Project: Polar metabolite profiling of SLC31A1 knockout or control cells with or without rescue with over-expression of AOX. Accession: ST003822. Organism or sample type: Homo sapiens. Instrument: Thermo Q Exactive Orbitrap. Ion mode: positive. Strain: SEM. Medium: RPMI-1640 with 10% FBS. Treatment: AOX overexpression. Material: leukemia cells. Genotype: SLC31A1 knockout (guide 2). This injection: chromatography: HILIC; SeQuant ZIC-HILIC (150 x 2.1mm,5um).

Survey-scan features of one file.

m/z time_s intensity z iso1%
84.508 119 1.1e6 - -
264.078 119 1.0e6 1 15
815.630 119 7.4e5 - -
720.583 119 7.3e5 - -
87.623 119 5.2e5 - -
748.607 119 4.6e5 - -
775.633 119 4.3e5 - -
840.636 119 3.6e5 1 44
335.105 125 2.7e6 1 17
228.196 125 2.0e6 - -
160.043 125 1.9e6 1 8
774.629 125 8.5e5 - -
251.185 125 7.1e5 - -
176.071 126 1.0e6 1 14
226.180 128 2.9e6 1 14
459.067 128 2.3e6 1 23
244.190 129 1.7e6 1 14
212.164 132 6.2e5 1 14
184.060 135 8.4e5 1 14
222.032 135 6.6e5 1 11
445.051 137 4.9e5 1 27
300.201 137 3.7e5 - -
192.159 138 3.1e6 1 8
239.149 138 1.9e6 1 10
238.082 138 1.2e6 1 11
813.678 138 6.2e5 1 60
239.066 140 3.1e6 1 11
256.175 140 5.0e5 - -
167.081 143 3.5e6 - -
195.123 144 4.0e6 1 9
121.076 146 1.1e6 1 9
114.091 147 5.1e5 - -
139.087 147 4.5e5 - -
190.098 147 3.7e5 - -
167.082 149 8.5e6 1 9
149.071 149 9.8e5 1 12
431.035 150 4.8e5 1 27
138.091 152 9.1e5 1 9
151.096 155 1.5e6 1 6
168.123 158 4.8e5 - -
144.982 162 7.9e5 - -
366.074 162 6.3e5 - -
417.020 164 8.2e5 1 22
166.098 167 8.4e5 - -
155.082 168 1.1e6 1 9
102.055 168 4.2e5 - -
304.299 168 4.0e5 1 23
256.093 170 5.5e5 1 12
123.055 173 1.2e6 1 6
873.915 186 1.6e6 1 37
878.871 186 1.3e6 1 35
466.906 188 1.6e6 1 17
137.071 189 5.8e5 1 8
139.087 189 4.5e5 1 8
482.905 189 4.0e5 - -
450.932 191 4.2e6 1 15
185.092 192 1.8e7 1 9
289.091 192 2.8e6 1 13
127.039 192 2.3e6 1 7
167.081 192 2.2e6 - -
170.081 192 1.2e6 - -
186.076 192 4.9e5 - -
101.071 194 6.0e5 - -
201.087 194 5.2e5 1 9
170.081 197 1.4e6 - -
477.949 197 1.3e6 - -
113.071 203 4.9e5 1 6
203.103 206 3.9e5 1 10
232.154 207 1.2e6 1 13
446.980 210 4.9e6 - -
410.939 210 5.1e5 1 20
445.977 215 2.6e7 - -
448.975 215 5.5e5 - -
127.039 222 4.9e5 - -
213.087 224 4.3e5 - -
447.972 225 3.2e6 - -
172.060 225 4.6e5 1 9
180.087 228 3.2e6 1 7
257.077 231 8.7e6 1 11
74.060 234 3.9e5 - -
343.112 235 1.2e6 1 16
841.941 235 5.1e5 1 33
143.082 244 1.4e6 1 6
136.062 244 9.5e5 1 5
136.062 249 9.2e5 1 6
289.055 253 4.4e6 1 12
114.066 258 7.1e5 1 6
117.085 258 4.8e5 1 5
148.060 259 7.0e5 - -
114.066 268 3.9e5 - -
413.993 272 4.6e5 - -
89.997 275 5.5e5 - -
148.060 281 9.9e5 - -
413.982 284 5.0e5 1 8
175.110 287 5.5e5 - -
176.113 289 7.1e6 - -
166.086 289 4.0e6 1 10
129.105 289 3.8e6 - -
120.081 289 1.4e6 1 7
202.071 290 8.2e5 1 10
88.076 290 5.7e5 1 4
83.060 292 8.2e5 - -
220.118 299 2.4e6 - -
812.973 299 1.1e6 1 32
413.993 299 6.9e5 - -
89.996 299 6.7e5 - -
130.159 299 4.6e5 1 9
414.004 304 5.1e7 1 17
809.973 304 1.4e7 1 36
173.092 304 1.3e6 - -
120.081 304 7.5e5 - -
378.967 304 7.1e5 1 15
89.997 304 6.8e5 - -
139.119 305 7.3e5 - -
415.097 316 5.8e5 1 18
353.116 316 5.4e5 1 18
120.066 318 7.7e5 - -
301.048 320 1.4e6 1 13
139.119 323 8.7e6 - -
120.066 324 1.8e6 - -
192.087 324 1.7e6 1 7
138.116 324 4.0e5 - -
102.055 326 4.4e5 - -
204.123 332 1.7e6 - -
158.118 333 3.8e5 - -
102.055 339 3.0e6 - -
263.076 339 1.9e6 1 12
245.065 339 8.4e5 1 11
231.097 342 7.3e5 1 11
86.096 344 3.1e6 1 5
118.086 345 1.9e7 1 6
132.102 347 1.2e7 1 8
139.119 347 9.6e6 1 0
185.092 347 2.0e6 - -
92.110 347 1.6e6 - -
102.055 348 1.2e7 - -
156.072 353 1.7e6 - -
150.058 353 6.1e5 - -
143.082 354 6.1e5 - -
84.044 355 3.7e5 1 7
83.060 357 1.2e6 - -
133.032 357 7.4e5 - -
121.069 357 5.5e5 1 15
138.076 358 4.0e5 - -
548.011 360 3.9e5 1 28
102.055 361 1.5e7 1 5
120.066 361 1.3e7 - -
188.071 363 1.4e6 1 13
86.096 363 1.1e6 - -
143.082 363 8.5e5 1 8
203.103 364 2.9e6 1 9
133.032 364 1.1e6 1 6
119.082 364 4.1e5 - -
156.072 366 6.6e6 - -
150.058 366 2.6e6 1 8
138.049 366 2.2e6 - -
516.037 366 4.4e5 1 23
102.055 372 1.2e7 - -
102.055 391 5.8e6 - -
134.081 396 1.2e6 1 6
351.009 396 5.4e5 - -
168.011 397 4.1e5 1 7
418.960 403 1.4e6 1 16
158.154 403 7.5e5 1 11
814.929 405 1.5e6 1 37
219.098 408 4.8e5 1 10
203.139 408 4.2e5 1 10
245.076 408 3.6e5 1 13
273.072 409 5.5e5 - -
367.004 409 4.2e5 - -
257.077 410 2.2e6 1 11
139.050 410 9.1e5 1 8
157.061 410 7.0e5 - -
130.050 410 4.5e5 - -
303.081 412 8.2e5 1 13
194.048 412 6.0e5 1 8
222.097 413 1.1e7 1 9
118.086 415 4.6e6 1 6
124.100 415 3.8e6 - -
77.091 415 9.4e5 - -
72.081 415 5.5e5 - -
275.087 416 2.4e6 1 11
88.112 419 6.5e5 1 8
117.074 421 4.6e6 - -
202.071 421 1.4e6 1 9
184.060 421 7.3e5 1 11
322.076 421 4.8e5 - -
70.065 422 2.5e6 - -
117.068 424 4.2e5 - -
116.071 425 1.1e8 1 5
122.084 425 1.4e7 - -
378.138 425 8.1e6 1 16
384.152 425 8.4e5 1 12
75.076 425 6.1e5 - -
121.081 427 4.7e5 - -
321.128 427 4.1e5 1 11
157.097 427 3.9e5 - -
245.065 428 1.0e7 1 11
116.066 428 8.4e5 - -
234.097 428 6.9e5 1 12
227.055 428 5.0e5 1 14
263.076 430 3.2e7 1 11
115.039 430 7.2e5 - -
116.074 430 6.8e5 - -
124.087 430 3.8e5 - -
285.058 431 1.3e6 1 13
221.113 433 1.6e6 1 10
197.045 433 4.3e5 1 13
182.081 437 6.7e6 1 11
174.085 437 2.3e6 - -
136.076 437 2.0e6 1 8
165.055 437 1.6e6 1 11
454.176 437 8.2e5 1 12
444.149 437 6.1e5 1 22
127.076 437 5.3e5 - -
123.044 437 5.1e5 1 11
230.186 437 3.6e5 - -
192.108 439 9.8e6 - -
145.100 439 2.1e6 - -
262.092 439 1.5e6 1 15
130.068 439 8.8e5 - -
191.105 439 5.5e5 - -
225.072 439 5.0e5 - -
382.133 440 8.7e5 1 17
256.093 440 6.3e5 1 13
189.087 442 1.7e6 1 7
170.092 442 1.1e6 1 8
171.076 443 8.1e5 1 6
206.102 445 9.2e5 1 9
190.035 445 3.8e5 - -
230.027 448 5.6e5 - -
217.082 448 5.2e5 1 11
162.112 451 5.0e6 - -
280.102 454 6.2e5 1 12
162.112 455 6.5e6 1 7
274.103 457 1.0e6 1 10
146.118 461 2.1e6 1 7
252.108 464 7.7e5 1 12
203.066 470 6.1e6 1 7
122.084 470 2.5e6 - -
185.056 470 2.2e6 1 8
175.108 470 1.1e6 1 8
276.071 470 1.1e6 - -
167.045 470 9.7e5 - -
137.035 470 7.6e5 1 7
164.055 470 4.4e5 - -
243.047 472 6.7e5 1 8
214.071 473 1.8e6 1 10
247.092 473 9.3e5 1 11
198.089 473 6.7e5 - -
166.053 475 3.5e6 1 6
172.067 475 6.2e5 - -
294.082 476 2.0e6 1 12
232.081 476 1.8e6 - -
298.093 476 7.5e5 - -
303.049 476 6.5e5 - -
171.113 476 6.4e5 - -
212.095 478 2.5e6 - -
472.109 478 6.0e5 1 18
204.087 479 1.4e6 1 10
713.061 479 1.1e6 - -
323.011 479 8.6e5 1 9
717.056 479 4.7e5 - -
319.004 479 4.0e5 - -
247.058 481 6.1e6 1 6
236.076 481 2.3e6 1 9
438.099 481 1.3e6 1 14
357.080 481 1.2e6 1 16
202.035 481 1.2e6 1 9
397.072 481 1.2e6 1 17
269.039 481 1.1e6 1 8
217.082 481 9.6e5 1 10
715.059 481 9.0e5 - -
711.064 481 8.2e5 - -
130.050 481 4.6e5 - -
709.067 481 4.6e5 - -
192.050 482 4.6e7 1 7
392.118 482 5.2e5 1 15
244.081 482 3.9e5 - -
174.040 484 9.1e5 1 7
220.082 484 7.4e5 - -
248.076 484 4.3e5 - -
235.092 485 4.8e5 - -
250.092 487 5.0e6 1 10
293.098 487 5.0e6 1 11
319.076 488 7.2e5 1 13
166.071 488 5.7e5 - -
265.103 494 1.1e6 1 7
277.102 494 5.0e5 1 13
337.087 494 3.9e5 - -
141.999 494 3.7e5 - -
231.097 496 6.5e5 1 13
291.068 496 5.7e5 1 11
201.087 496 3.9e5 - -
247.140 497 5.1e5 1 10
219.098 499 2.7e6 1 9
415.083 502 8.6e5 1 18
375.090 503 8.8e5 1 18
233.077 505 2.8e6 1 8
215.066 505 6.2e5 1 11
120.066 506 9.5e6 1 4
125.076 506 4.1e6 - -
192.087 506 8.5e5 1 7
74.060 506 8.3e5 - -
78.067 506 4.3e5 - -
107.065 508 4.4e5 - -
86.060 511 1.4e6 - -
118.079 511 1.1e6 - -
114.055 511 4.0e5 - -
132.066 512 6.4e7 1 0
165.088 512 9.8e6 - -
156.077 512 6.5e6 1 6
133.069 512 4.0e6 1 2
164.085 512 4.6e5 - -
132.076 514 1.3e7 1 5
441.161 515 1.7e7 1 20
104.107 515 8.8e5 - -
355.067 515 5.4e5 1 14
135.096 515 3.9e5 - -
280.092 517 5.3e5 - -
293.086 517 4.6e5 - -
258.110 520 1.0e8 1 9
666.129 520 9.4e5 1 24
247.092 520 9.3e5 1 11
125.000 520 5.8e5 - -
129.066 520 5.5e5 - -
90.055 521 4.7e6 1 3
184.073 521 7.2e5 - -
120.066 523 3.5e6 - -
94.062 523 1.7e6 - -
118.079 523 1.1e6 - -
345.055 523 5.4e5 - -
368.098 523 4.9e5 - -
373.053 523 4.4e5 - -
319.063 523 3.7e5 - -
204.044 524 4.6e5 - -
126.022 526 2.0e7 1 2
336.089 526 2.6e6 1 10
251.036 526 1.2e6 - -
323.094 526 9.4e5 - -
437.091 526 8.6e5 1 21
245.065 526 6.5e5 - -
357.080 526 6.3e5 - -
275.076 526 4.6e5 - -
232.043 526 4.3e5 - -
291.068 526 3.7e5 - -
333.085 527 2.7e7 1 11
148.060 527 3.0e6 - -
167.048 527 9.5e5 - -
136.062 527 8.9e5 - -
351.009 527 7.7e5 1 18
168.011 527 6.7e5 - -
278.086 527 6.3e5 1 15
166.071 527 5.4e5 - -
486.071 527 4.4e5 - -
174.040 530 9.4e5 - -
210.061 530 7.4e5 - -
266.087 532 6.4e6 1 9
177.039 532 4.2e6 1 7
110.027 532 2.5e6 - -
360.060 532 1.4e6 - -
131.053 532 1.3e6 - -
236.076 532 7.7e5 1 9
141.018 532 7.1e5 - -
377.086 532 5.1e5 - -
206.066 532 4.8e5 - -
199.021 532 4.6e5 - -
248.076 532 4.5e5 - -
288.069 532 3.6e5 - -
348.069 533 4.8e7 1 11
136.062 533 2.9e6 1 6
120.066 533 2.1e6 - -
170.058 535 1.9e7 1 4
361.056 535 5.4e6 1 13
383.038 535 2.4e6 1 13
194.066 535 1.1e6 1 8
129.018 535 7.5e5 - -
97.028 535 4.3e5 - -
95.013 535 3.7e5 - -
233.077 536 2.6e6 1 9
378.082 536 2.2e6 1 17
335.081 536 1.0e6 - -
368.081 536 8.5e5 - -
232.081 536 7.6e5 - -
426.047 536 4.5e5 1 18
209.077 536 4.5e5 - -
104.107 537 4.3e6 1 6
276.071 537 9.7e5 1 14
382.041 537 5.7e5 - -
146.092 537 5.0e5 1 19
130.050 539 1.3e8 1 5
147.076 539 8.4e7 1 6
84.044 539 4.6e6 1 4
158.154 539 4.0e5 - -
144.982 539 3.9e5 - -
171.076 540 7.7e6 1 9
101.071 540 1.4e6 1 5
433.094 540 8.3e5 1 18
148.073 540 7.6e5 - -
363.091 540 4.4e5 - -
